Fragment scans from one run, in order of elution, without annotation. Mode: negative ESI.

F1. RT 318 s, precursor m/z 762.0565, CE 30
202.079|999; 203.087|535; 96.960|430; 306.079|91; 201.072|72;
566.126|60; 304.062|59

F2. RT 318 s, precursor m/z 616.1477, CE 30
96.960|999; 322.044|716; 324.049|676; 78.959|644; 323.048|487;
202.079|381; 96.970|259; 203.086|217; 224.067|147; 325.052|126;
80.963|95; 258.056|73; 98.974|43; 256.040|40

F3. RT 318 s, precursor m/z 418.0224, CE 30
96.960|999; 202.079|297; 203.086|155

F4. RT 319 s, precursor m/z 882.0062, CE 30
202.079|999; 203.086|454; 216.910|261; 96.960|159

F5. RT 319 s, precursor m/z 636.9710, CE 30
202.079|999; 203.086|453; 216.910|129; 96.960|113; 201.071|58

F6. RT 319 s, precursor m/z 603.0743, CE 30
202.079|999; 203.086|586; 158.925|540; 96.960|337; 282.038|305;
380.013|172; 78.959|144; 176.937|122; 96.970|113; 362.004|89;
381.983|63; 201.071|58; 384.980|47; 323.028|44

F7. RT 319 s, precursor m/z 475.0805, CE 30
96.960|999; 202.079|103; 203.086|52

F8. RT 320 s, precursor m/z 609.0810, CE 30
253.047|999; 225.052|470; 271.057|355; 305.045|202; 209.057|184;
202.079|162; 165.067|153; 160.007|146; 96.960|111; 303.029|109;
227.067|88; 259.039|87; 181.062|84; 196.025|82; 203.087|77;
254.050|73; 337.018|62; 155.083|62; 183.078|49; 100.004|41

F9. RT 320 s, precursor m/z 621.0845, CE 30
202.079|999; 380.015|468; 203.086|463; 158.925|337; 282.039|257;
176.936|147; 96.970|98; 362.006|96; 78.959|95; 384.983|82;
96.960|82; 201.071|74; 300.050|56; 272.957|55; 604.061|45

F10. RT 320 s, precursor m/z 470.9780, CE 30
355.000|999; 202.079|629; 373.010|565; 336.990|370; 203.086|333;
318.979|301; 78.959|236; 96.960|222; 174.947|186; 391.022|183;
257.024|173; 156.936|150; 96.970|124; 356.002|85; 201.072|47;
374.013|47; 434.959|45; 290.986|45

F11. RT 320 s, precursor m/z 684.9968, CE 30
323.028|999; 202.079|585; 203.086|272; 565.047|178; 384.983|121;
241.012|107; 78.959|96; 324.032|78; 320.980|65; 402.994|60;
96.960|51; 211.001|42

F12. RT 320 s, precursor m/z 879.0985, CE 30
323.029|999; 565.048|231; 202.079|135; 384.984|102; 241.012|101;
203.086|67; 96.970|60; 320.979|57; 324.032|54; 306.077|45

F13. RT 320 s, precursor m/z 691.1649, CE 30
96.970|999; 313.044|861; 138.980|223; 78.959|126; 202.079|78;
314.048|58

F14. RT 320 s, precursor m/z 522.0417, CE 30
241.012|999; 202.079|770; 96.970|660; 78.959|529; 280.023|451;
320.978|377; 203.085|335; 522.040|293; 259.022|156; 150.980|97;
158.925|95; 262.013|95; 341.978|87; 223.001|75; 164.036|70;
138.981|56; 406.056|51; 240.981|45; 201.072|44; 176.936|44

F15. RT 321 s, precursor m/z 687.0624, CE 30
96.970|999; 313.044|829; 355.000|700; 336.990|354; 78.959|351;
318.979|283; 202.079|278; 434.966|240; 138.980|230; 373.010|225;
651.042|175; 158.925|171; 203.086|159; 257.024|135; 156.936|130;
553.064|86; 356.002|76; 416.957|71; 236.903|59; 290.984|59;
314.048|53; 535.053|51; 455.088|50; 506.988|48; 295.033|45;
374.999|45; 633.032|45; 176.936|42

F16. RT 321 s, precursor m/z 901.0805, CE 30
323.029|999; 202.079|532; 203.086|255; 565.048|222; 384.984|110;
241.012|103; 324.032|65; 320.976|54

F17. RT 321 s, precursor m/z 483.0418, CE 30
96.970|999; 313.044|647; 202.079|428; 203.086|238; 138.980|203;
78.959|142; 168.991|98

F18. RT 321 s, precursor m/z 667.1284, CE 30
202.079|999; 96.970|726; 313.044|521; 203.086|475; 138.980|149;
78.959|96; 201.071|64

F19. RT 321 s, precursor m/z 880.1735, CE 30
323.029|999; 202.079|555; 306.077|326; 203.086|274; 304.061|245;
324.032|231; 96.970|199; 565.048|172; 313.044|161; 272.089|130;
241.012|103; 384.985|99; 261.054|66; 566.032|62; 227.067|57;
320.979|55; 138.980|49; 254.078|45

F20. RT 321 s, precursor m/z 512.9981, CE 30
96.970|999; 78.959|818; 355.000|814; 202.079|761; 318.979|492;
313.044|476; 203.086|439; 336.990|401; 156.936|297; 138.980|290;
158.925|277; 257.024|273; 260.903|255; 373.010|191; 476.977|161;
290.984|139; 236.902|128; 218.946|82; 356.001|75; 434.965|74;
416.955|73; 198.947|65; 168.990|63; 174.948|58; 379.000|52;
319.982|49; 201.071|45; 278.914|45

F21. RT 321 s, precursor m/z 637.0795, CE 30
202.079|999; 96.970|496; 203.086|454; 313.044|321; 323.028|182;
78.959|97; 138.980|80; 201.071|57

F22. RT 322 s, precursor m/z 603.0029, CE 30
202.079|999; 203.086|543; 96.970|181; 376.944|137; 323.028|108;
78.959|84; 241.011|81; 313.046|73; 158.926|63; 201.070|45;
256.903|41

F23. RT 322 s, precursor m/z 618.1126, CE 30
202.079|999; 203.086|502; 96.970|331; 313.044|248; 138.980|76;
201.072|58; 78.959|43

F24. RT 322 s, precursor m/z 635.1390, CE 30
202.079|999; 203.087|510; 96.970|388; 313.045|293; 201.072|78;
138.980|67; 78.959|54

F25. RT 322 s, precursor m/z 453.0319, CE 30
202.079|999; 96.970|661; 203.086|569; 241.012|322; 313.045|260;
78.959|178; 138.980|173; 201.072|46; 272.957|42

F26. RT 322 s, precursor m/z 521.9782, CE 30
202.079|999; 203.086|530; 96.970|269; 241.012|244; 78.959|224;
280.023|125; 320.979|67; 201.071|44

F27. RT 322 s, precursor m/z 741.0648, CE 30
202.079|999; 203.086|501; 201.072|56

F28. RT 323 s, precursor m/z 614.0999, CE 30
202.079|999; 203.086|483; 96.970|221; 313.044|189; 322.045|171;
78.959|144; 300.048|135; 201.071|75

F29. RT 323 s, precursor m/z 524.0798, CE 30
202.079|999; 96.970|624; 203.086|479; 313.044|352; 138.980|116;
78.959|86; 201.071|59

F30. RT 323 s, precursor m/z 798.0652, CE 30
202.079|999; 323.029|548; 203.086|458; 565.047|200; 587.026|98;
424.975|71; 384.983|70; 201.071|62

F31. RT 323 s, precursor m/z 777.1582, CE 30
202.079|999; 203.086|502; 306.077|448; 304.061|274; 272.089|168;
261.055|97; 323.030|97; 227.067|70; 254.079|62; 509.952|60;
408.012|52; 201.072|49; 566.127|43; 143.047|43

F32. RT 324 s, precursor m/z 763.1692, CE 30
210.029|999; 202.079|699; 203.086|366; 96.970|145; 289.995|102;
192.018|96; 176.936|86

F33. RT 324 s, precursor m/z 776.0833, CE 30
202.079|999; 203.086|529; 306.077|221; 323.028|155; 304.060|140;
272.089|86; 201.071|52; 565.046|46

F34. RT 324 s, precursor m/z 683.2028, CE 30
210.029|999; 202.079|728; 203.086|367; 78.959|214; 96.970|161;
192.019|110; 176.936|73; 289.994|63

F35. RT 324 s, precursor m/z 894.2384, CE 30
210.028|999; 202.079|461; 289.994|245; 203.086|204; 176.936|93;
96.970|83; 192.018|67; 421.065|52

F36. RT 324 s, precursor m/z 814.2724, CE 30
210.029|999; 202.079|611; 203.086|298; 289.995|136; 96.970|80;
176.936|80; 192.018|57; 421.065|47

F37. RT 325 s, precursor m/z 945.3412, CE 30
210.029|999; 202.079|644; 203.086|324; 421.064|258; 289.995|234;
176.936|86; 192.019|44

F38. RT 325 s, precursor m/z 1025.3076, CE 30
210.028|999; 202.079|410; 289.995|318; 421.064|234; 203.086|202;
176.936|105; 192.018|48

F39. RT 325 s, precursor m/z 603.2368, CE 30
202.079|999; 210.029|647; 203.086|506; 78.959|201; 96.970|117;
201.072|76; 192.018|54

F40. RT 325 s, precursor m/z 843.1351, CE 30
210.028|999; 632.204|271; 290.088|230; 289.995|155; 96.970|135;
176.936|107; 192.018|103; 202.079|59

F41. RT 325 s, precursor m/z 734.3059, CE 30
202.079|999; 203.086|477; 210.028|307; 313.044|184; 96.970|88;
201.071|61

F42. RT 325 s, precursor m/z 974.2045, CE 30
210.029|999; 289.995|280; 202.079|264; 203.086|132; 176.936|107;
192.018|63; 421.063|61

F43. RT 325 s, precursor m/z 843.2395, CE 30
210.029|999; 202.079|174; 632.204|168; 289.995|148; 290.088|148;
96.970|129; 176.936|104; 192.018|99; 203.087|88

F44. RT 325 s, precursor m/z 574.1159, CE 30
202.079|999; 203.086|535; 198.918|355; 78.959|187; 210.028|129;
311.969|76; 201.071|68; 96.970|59

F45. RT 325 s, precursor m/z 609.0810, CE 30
202.079|999; 253.046|859; 203.086|503; 225.051|371; 271.057|302;
305.046|161; 209.056|158; 165.067|119; 160.007|108; 303.030|79;
196.025|78; 227.067|74; 254.050|65; 181.063|61; 201.071|60;
259.039|53

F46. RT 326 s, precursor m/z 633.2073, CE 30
210.029|999; 78.959|832; 96.970|346; 290.088|255; 192.018|196;
87.009|173; 211.032|146; 202.079|133; 176.936|112; 203.087|66;
120.981|59; 142.051|49; 200.947|49; 291.092|45; 289.996|44

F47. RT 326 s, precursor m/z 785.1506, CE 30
202.079|999; 198.918|854; 311.977|488; 203.086|482; 210.029|438;
96.970|83; 201.071|70; 278.884|64; 192.019|59; 176.937|54;
180.909|53; 391.932|48

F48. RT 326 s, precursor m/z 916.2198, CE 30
202.079|999; 203.086|490; 311.977|322; 198.918|261; 210.029|185;
201.072|73

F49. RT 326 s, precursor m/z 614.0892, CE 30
78.959|999; 210.029|793; 176.936|760; 192.018|506; 202.079|313;
96.970|303; 200.947|270; 158.925|236; 203.087|156; 289.995|153;
322.045|128; 271.985|76; 120.981|52

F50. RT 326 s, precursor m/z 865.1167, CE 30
198.918|999; 311.977|626; 210.028|457; 202.079|391; 203.086|197;
278.884|113; 96.969|71; 391.933|57; 176.937|48; 180.909|46;
192.019|44; 296.888|42

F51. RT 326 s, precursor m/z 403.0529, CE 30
202.079|999; 78.959|686; 203.086|487; 176.936|217; 158.925|127;
192.018|99; 96.970|93; 201.070|71; 96.961|51; 200.948|43

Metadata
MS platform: Thermo Orbitrap Exploris 120
Study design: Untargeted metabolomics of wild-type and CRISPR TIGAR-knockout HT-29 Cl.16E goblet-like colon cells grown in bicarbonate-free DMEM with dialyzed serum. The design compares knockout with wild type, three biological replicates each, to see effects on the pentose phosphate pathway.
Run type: pooled QC
Sample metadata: chromatography: HILIC; ACQUITY UPLC BEH Amide (150 x 2.1 mm, 1.7 μm); material: Tumor cells
Project: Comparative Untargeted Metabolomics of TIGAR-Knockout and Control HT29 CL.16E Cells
